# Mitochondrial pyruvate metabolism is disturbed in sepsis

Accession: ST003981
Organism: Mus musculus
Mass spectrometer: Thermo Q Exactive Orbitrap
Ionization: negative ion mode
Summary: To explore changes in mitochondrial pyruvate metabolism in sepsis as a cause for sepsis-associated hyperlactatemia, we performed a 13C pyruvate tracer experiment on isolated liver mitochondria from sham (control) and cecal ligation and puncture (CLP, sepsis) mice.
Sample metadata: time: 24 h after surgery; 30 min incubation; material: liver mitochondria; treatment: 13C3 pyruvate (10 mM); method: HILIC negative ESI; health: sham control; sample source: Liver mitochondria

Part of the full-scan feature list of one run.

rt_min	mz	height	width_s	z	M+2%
5.67	471.237	4.7e5	41	-	-
5.69	234.975	1.0e7	5	-	-
5.69	304.051	6.7e5	17	-	-
5.69	503.227	4.9e5	35	-	-
5.70	475.160	7.3e5	20	1	-
5.71	291.070	6.1e5	54	-	-
5.72	141.017	1.1e7	30	-	-
5.72	116.928	9.2e6	9	-	-
5.72	234.975	1.1e7	2	-	-
5.72	236.970	4.6e6	2	-	-
5.72	161.045	4.2e6	10	-	-
5.72	276.051	1.1e6	26	-	-
5.76	116.928	1.1e7	2	-	-
5.77	155.002	3.8e6	13	-	-
5.79	141.017	1.3e7	5	-	-
5.79	116.928	1.3e7	4	-	-
5.79	235.973	1.0e7	12	-	-
5.83	113.024	2.3e6	44	-	-
5.89	236.970	4.6e6	13	-	-
5.89	96.009	6.0e5	80	-	-
5.90	235.973	9.8e6	7	-	-
5.97	116.928	1.4e7	21	-	-
5.97	164.071	4.3e6	26	1	-
5.97	87.045	3.3e6	288	-	-
5.97	114.056	2.9e6	151	-	-
5.97	156.012	2.0e6	82	-	-
6.03	194.905	7.0e5	22	-	-
6.04	141.017	1.4e7	2	-	-
6.18	156.103	4.5e6	178	1	-
6.18	187.108	2.2e6	13	1	-
6.19	201.124	7.7e6	15	1	-
6.19	231.134	4.7e6	15	1	-
6.19	281.113	7.5e5	15	1	-
6.19	258.145	5.6e5	14	-	-
6.25	116.928	1.2e7	4	-	-
6.30	158.118	7.2e6	9	1	-
6.30	389.094	5.5e5	16	-	-
6.30	240.121	5.1e5	9	-	-
6.31	141.017	1.5e7	2	-	-
6.32	208.064	9.8e6	40	-	-
6.32	194.085	6.0e5	14	-	-
6.33	275.084	1.2e6	23	-	-
6.35	193.082	1.4e7	18	-	-
6.35	155.002	5.2e6	37	-	-
6.36	116.928	1.3e7	4	-	-
6.36	217.119	2.3e6	14	-	-
6.36	310.019	7.7e5	23	-	-
6.37	149.038	4.7e5	15	-	-
6.44	220.959	1.4e6	109	-	-
6.45	116.928	1.5e7	4	-	-
6.45	222.955	5.3e5	103	-	-
6.46	155.002	5.9e6	6	-	-
6.47	115.921	3.3e6	53	-	-
6.50	257.924	5.2e5	89	-	-
6.56	174.954	9.1e5	117	-	-
6.57	116.928	1.5e7	11	-	-
6.57	221.957	2.5e6	117	-	-
6.57	244.129	8.5e5	14	1	-
6.64	217.082	8.2e5	9	-	-
6.66	151.062	2.1e6	3	-	-
6.67	215.139	2.2e6	21	1	-
6.69	148.052	3.0e6	3	-	-
6.69	112.098	7.8e5	5	-	-
6.69	274.028	5.1e5	7	-	-
6.70	157.091	1.1e7	6	-	-
6.70	156.085	1.3e6	7	-	-
6.70	179.073	5.1e5	7	-	-
6.72	146.046	9.7e6	7	1	-
6.72	151.062	5.2e6	5	-	-
6.72	149.056	3.2e6	6	-	-
6.72	150.059	3.1e6	6	-	-
6.72	102.056	8.0e5	9	-	-
6.72	262.983	5.7e5	8	-	-
6.73	168.028	5.3e5	8	-	-
6.79	383.112	5.4e5	13	1	-
6.81	371.192	4.9e5	8	-	-
6.82	113.024	2.1e6	19	-	-
6.83	333.057	1.4e7	8	1	2
6.83	177.968	1.9e6	114	-	-
6.87	113.024	2.1e6	6	-	-
6.87	210.999	5.1e5	377	-	-
6.91	155.002	7.1e6	26	-	-
6.92	202.987	7.5e5	148	-	-
6.95	155.002	6.9e6	2	-	-
6.96	280.175	5.9e5	181	-	-
6.97	113.024	2.0e6	2	-	-
7.00	113.024	2.2e6	5	-	-
7.03	241.011	9.9e5	11	-	-
7.04	258.037	8.1e5	12	-	-
7.04	248.968	6.0e5	17	-	-
7.07	208.064	8.0e6	11	-	-
7.07	132.030	3.0e6	23	-	-
7.07	260.088	1.2e6	11	-	-
7.07	154.012	6.8e5	15	-	-
7.13	302.961	8.6e5	114	-	-
7.13	155.002	7.3e6	11	-	-
7.21	98.061	5.4e5	186	-	-
7.28	193.035	2.0e6	19	1	-
7.29	184.895	9.1e5	115	-	-
7.32	322.185	1.5e6	192	-	-
